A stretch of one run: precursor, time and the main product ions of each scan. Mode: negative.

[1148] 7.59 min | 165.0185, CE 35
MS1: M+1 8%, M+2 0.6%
strong (>30%): 68.9945
medium (5-30%): 74.0226 79.9561 89.0418 118.0401 121.0286 123.0340
weak (<5%): 100.0291 127.0500

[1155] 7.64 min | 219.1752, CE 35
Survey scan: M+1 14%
strong (>30%): 219.1754
weak (<5%): 89.0233 128.0341 129.0383 175.0804

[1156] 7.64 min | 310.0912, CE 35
strong (>30%): 124.0064
medium (5-30%): 79.9561

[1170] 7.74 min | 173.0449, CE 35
strong (>30%): 71.0128 99.0076 102.0338 111.0078 111.0443 129.0546 154.9468 173.0454
medium (5-30%): 57.0332 59.0125 83.0488 85.0646 87.0077 99.0440 101.0599 111.0807 129.0180 142.9972 146.0241 154.9590 155.0346 161.9712

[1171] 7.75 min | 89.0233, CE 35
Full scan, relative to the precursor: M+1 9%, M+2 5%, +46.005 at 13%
strong (>30%): 74.9895
medium (5-30%): 52.0424 59.0127 73.0193 75.9610

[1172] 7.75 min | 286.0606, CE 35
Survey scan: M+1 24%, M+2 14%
strong (>30%): 124.0063 166.0172
medium (5-30%): 79.9560 80.9640
weak (<5%): 136.0066

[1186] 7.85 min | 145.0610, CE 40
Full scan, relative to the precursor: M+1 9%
strong (>30%): 103.0583 129.0377
medium (5-30%): 85.0282 87.0075 102.0549 129.0569 130.0411
weak (<5%): 86.0509

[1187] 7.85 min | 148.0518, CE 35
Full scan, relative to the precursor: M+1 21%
strong (>30%): 104.0616 105.0651 131.0443
medium (5-30%): 59.0125 63.0213 71.0127 103.8662 105.0448 127.9022

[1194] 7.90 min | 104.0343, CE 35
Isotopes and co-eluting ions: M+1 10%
strong (>30%): 60.0079 72.0079 74.0235 104.0342

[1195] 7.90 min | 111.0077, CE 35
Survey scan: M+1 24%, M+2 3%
strong (>30%): 68.9946
medium (5-30%): 85.0283 85.9253 95.0238 96.0081

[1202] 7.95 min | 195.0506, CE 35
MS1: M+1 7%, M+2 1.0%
strong (>30%): 75.0076 129.0183 195.0505
medium (5-30%): 59.0127 71.0127 72.9920 85.0283 87.0076 89.0233 99.0076 159.0292 177.0396
weak (<5%): 111.0076

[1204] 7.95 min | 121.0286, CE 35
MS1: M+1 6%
strong (>30%): 121.0285
medium (5-30%): 93.0333
weak (<5%): 65.0030 94.9917 108.0205

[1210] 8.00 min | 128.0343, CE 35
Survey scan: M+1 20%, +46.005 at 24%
strong (>30%): 128.0343
weak (<5%): 66.0335 82.0287 84.0442 107.9756

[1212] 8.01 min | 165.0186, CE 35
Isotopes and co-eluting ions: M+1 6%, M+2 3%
strong (>30%): 68.9946
medium (5-30%): 79.9561 80.9642

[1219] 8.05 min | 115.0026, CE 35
strong (>30%): 71.0126
medium (5-30%): 68.9945 71.0493 115.0032
weak (<5%): 59.0128

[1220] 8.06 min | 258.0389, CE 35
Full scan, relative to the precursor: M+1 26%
strong (>30%): 128.0344 146.0451
medium (5-30%): 78.9579 102.0550 110.9842

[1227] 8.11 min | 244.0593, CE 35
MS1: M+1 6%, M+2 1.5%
strong (>30%): 60.9919 78.9579 96.9685
medium (5-30%): 95.9606 122.9842 152.0111
weak (<5%): 138.9794

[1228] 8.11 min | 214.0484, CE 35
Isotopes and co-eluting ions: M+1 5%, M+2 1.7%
strong (>30%): 78.9579 140.0109 214.0485
medium (5-30%): 152.9952

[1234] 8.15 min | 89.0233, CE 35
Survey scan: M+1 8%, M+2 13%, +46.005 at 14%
strong (>30%): 89.0233
medium (5-30%): 71.0126
weak (<5%): 59.0127 60.9919 66.0078 73.0102

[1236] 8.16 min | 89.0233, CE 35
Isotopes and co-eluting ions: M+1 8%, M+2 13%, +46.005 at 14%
strong (>30%): 74.9896
medium (5-30%): 59.0126 68.9055 72.9917 75.9611

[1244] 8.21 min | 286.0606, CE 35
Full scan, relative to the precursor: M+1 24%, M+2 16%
strong (>30%): 166.0172
medium (5-30%): 79.9560 80.9640 124.0063
weak (<5%): 136.0065

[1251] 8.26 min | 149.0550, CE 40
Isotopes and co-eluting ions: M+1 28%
strong (>30%): 104.0616 105.0650 131.0444 149.0552
weak (<5%): 103.0583

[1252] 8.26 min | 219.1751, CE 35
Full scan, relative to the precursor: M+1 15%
strong (>30%): 219.1753
weak (<5%): 219.0784 219.1318 219.1393 219.2094 219.2596

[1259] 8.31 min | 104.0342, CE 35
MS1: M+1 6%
strong (>30%): 60.0078 72.0079 74.0235 104.0341

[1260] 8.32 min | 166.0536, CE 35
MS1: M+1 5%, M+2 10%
strong (>30%): 79.9561 166.0535
medium (5-30%): 122.0237 124.0063
weak (<5%): 80.9639 122.0319 149.0017

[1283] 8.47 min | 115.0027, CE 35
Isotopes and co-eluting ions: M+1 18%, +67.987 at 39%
strong (>30%): 71.0126
medium (5-30%): 59.0125 68.9945 71.0490 115.0026
weak (<5%): 72.0162 103.0592

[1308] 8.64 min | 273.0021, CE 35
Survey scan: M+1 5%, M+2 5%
strong (>30%): 128.0343 145.0611
medium (5-30%): 78.9578 88.0108 127.0503 194.0932 212.1043 238.0837
weak (<5%): 63.0731 132.0125 198.0298 205.1070 256.0943

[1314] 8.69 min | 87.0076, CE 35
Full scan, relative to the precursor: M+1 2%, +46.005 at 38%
strong (>30%): 87.0076
medium (5-30%): 72.9919
weak (<5%): 53.9746 59.0126 62.0882

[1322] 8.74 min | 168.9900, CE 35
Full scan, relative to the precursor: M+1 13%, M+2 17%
strong (>30%): 78.9578 96.9685

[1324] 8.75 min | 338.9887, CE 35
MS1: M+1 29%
strong (>30%): 96.9685
medium (5-30%): 78.9577 87.0075 168.9899
weak (<5%): 142.0104 224.1671 277.1853 318.8264

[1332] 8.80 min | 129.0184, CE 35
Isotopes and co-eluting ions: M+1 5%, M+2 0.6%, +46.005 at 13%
strong (>30%): 87.0441
medium (5-30%): 57.0334 59.0125 66.0822 69.0336 91.0313 114.0189

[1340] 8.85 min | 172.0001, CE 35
strong (>30%): 154.9468
medium (5-30%): 111.0082 154.9591
weak (<5%): 71.0127 78.9581 99.0078

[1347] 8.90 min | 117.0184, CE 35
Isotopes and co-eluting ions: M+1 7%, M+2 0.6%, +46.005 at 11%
strong (>30%): 73.0283
medium (5-30%): 60.9919 99.0076 117.0184

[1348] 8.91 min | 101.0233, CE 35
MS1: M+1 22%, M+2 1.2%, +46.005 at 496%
strong (>30%): 56.9946 60.9919
medium (5-30%): 57.0334 99.0415 101.0233
weak (<5%): 73.0283

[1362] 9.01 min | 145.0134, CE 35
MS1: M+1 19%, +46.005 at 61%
strong (>30%): 101.0233
medium (5-30%): 57.0334 73.0283 145.0135
weak (<5%): 56.9946 99.0076

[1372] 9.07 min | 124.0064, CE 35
strong (>30%): 124.0063
medium (5-30%): 79.9561

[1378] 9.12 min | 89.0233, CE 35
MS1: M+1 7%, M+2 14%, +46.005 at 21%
strong (>30%): 89.0233
weak (<5%): 71.0127 73.0105

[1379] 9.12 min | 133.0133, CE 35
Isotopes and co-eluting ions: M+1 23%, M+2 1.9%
strong (>30%): 71.0126 115.0026 133.0132
medium (5-30%): 72.9919 89.0233
weak (<5%): 96.9682

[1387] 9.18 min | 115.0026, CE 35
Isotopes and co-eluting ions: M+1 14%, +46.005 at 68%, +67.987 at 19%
strong (>30%): 71.0126
medium (5-30%): 68.9947 71.0490 115.0028
weak (<5%): 59.0126

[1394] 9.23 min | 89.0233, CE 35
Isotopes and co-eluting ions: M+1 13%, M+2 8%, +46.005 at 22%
strong (>30%): 74.9896
medium (5-30%): 54.0614 59.0126 75.9610

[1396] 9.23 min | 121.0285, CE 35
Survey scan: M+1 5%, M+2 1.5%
strong (>30%): 121.0285
medium (5-30%): 93.0337
weak (<5%): 108.0203

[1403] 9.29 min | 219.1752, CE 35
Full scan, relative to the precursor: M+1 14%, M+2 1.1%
strong (>30%): 219.1753
weak (<5%): 219.0945 219.1311 219.2686

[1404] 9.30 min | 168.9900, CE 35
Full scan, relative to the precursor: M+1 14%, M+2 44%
strong (>30%): 78.9579 96.9685
weak (<5%): 168.9901

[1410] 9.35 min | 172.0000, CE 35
strong (>30%): 154.9464
medium (5-30%): 109.1204 111.0810 114.0635 151.0632

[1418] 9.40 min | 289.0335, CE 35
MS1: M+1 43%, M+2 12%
strong (>30%): 78.9578 96.9684
medium (5-30%): 87.0076 190.9511

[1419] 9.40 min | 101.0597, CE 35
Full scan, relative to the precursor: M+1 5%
strong (>30%): 59.0126
medium (5-30%): 57.0334 59.0491

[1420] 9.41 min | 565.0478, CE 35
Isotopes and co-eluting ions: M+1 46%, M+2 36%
strong (>30%): 78.9579 96.9684 323.0299
medium (5-30%): 96.0025 111.0193 150.9797 158.9250 176.9346 211.0017 241.0130 272.9578 280.0236 285.2080 320.9790 353.8063 493.1418

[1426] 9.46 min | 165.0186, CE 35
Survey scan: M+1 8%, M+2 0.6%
strong (>30%): 68.9945
medium (5-30%): 79.9562 80.9640 121.0286 123.0337
weak (<5%): 78.9577 123.0191

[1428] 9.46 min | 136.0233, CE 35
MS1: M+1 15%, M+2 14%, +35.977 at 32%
strong (>30%): 73.0194 118.0127 136.0230
medium (5-30%): 73.9953 74.0228 75.0075 76.0110 109.9408
weak (<5%): 74.9985 91.0299

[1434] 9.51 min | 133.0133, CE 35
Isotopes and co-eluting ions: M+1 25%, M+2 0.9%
strong (>30%): 71.0126 115.0026 133.0132
medium (5-30%): 72.9919 89.0232

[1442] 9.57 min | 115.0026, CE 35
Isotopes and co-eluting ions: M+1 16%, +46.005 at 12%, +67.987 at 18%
strong (>30%): 71.0126
medium (5-30%): 68.9945 115.0024
weak (<5%): 59.0126 71.0490

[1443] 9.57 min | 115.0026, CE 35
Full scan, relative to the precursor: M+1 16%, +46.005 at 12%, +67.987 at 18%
strong (>30%): 60.9919 73.0282 74.9925
medium (5-30%): 59.0125 72.0163 72.9685 82.9390 99.0074

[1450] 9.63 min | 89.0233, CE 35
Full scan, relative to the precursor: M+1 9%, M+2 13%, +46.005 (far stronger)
strong (>30%): 89.0232
weak (<5%): 50.9605 60.9919 73.0102

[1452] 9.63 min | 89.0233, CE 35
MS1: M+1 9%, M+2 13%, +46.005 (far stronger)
strong (>30%): 74.9895
medium (5-30%): 54.9889 59.0127 75.9609

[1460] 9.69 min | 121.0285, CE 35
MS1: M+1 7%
strong (>30%): 121.0284
medium (5-30%): 93.0333 94.9919
weak (<5%): 108.0207

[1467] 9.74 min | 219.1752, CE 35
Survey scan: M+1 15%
strong (>30%): 219.1753
weak (<5%): 219.0945 219.1289 219.1395 219.2212 219.2684

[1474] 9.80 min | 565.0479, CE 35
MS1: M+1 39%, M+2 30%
strong (>30%): 78.9578 96.9685 323.0291
medium (5-30%): 111.0190 138.9789 150.9793 158.9248 211.0012 241.0117 272.9570 280.0235 320.9796 384.9851
weak (<5%): 176.9352 192.9897 305.0186

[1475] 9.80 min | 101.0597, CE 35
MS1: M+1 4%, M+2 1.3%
strong (>30%): 57.0334 59.0127
medium (5-30%): 59.0240 59.0492

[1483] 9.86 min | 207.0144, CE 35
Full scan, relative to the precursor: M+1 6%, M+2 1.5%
strong (>30%): 75.0075 135.0289
medium (5-30%): 89.0233
weak (<5%): 72.9919 117.0184

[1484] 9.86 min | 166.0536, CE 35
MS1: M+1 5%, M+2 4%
strong (>30%): 79.9561 166.0536
weak (<5%): 80.9640 94.0286 122.0322

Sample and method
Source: Mus musculus
Acquired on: Thermo Q Exactive Orbitrap
Time: embryonic day 10
Material: fetal heart
Treatment: 13C-glucose infusion of dam for 3 hours
Health: diabetic pregnancy (hyperglycemic)
Genotype: Akita diabetic dam
Sample: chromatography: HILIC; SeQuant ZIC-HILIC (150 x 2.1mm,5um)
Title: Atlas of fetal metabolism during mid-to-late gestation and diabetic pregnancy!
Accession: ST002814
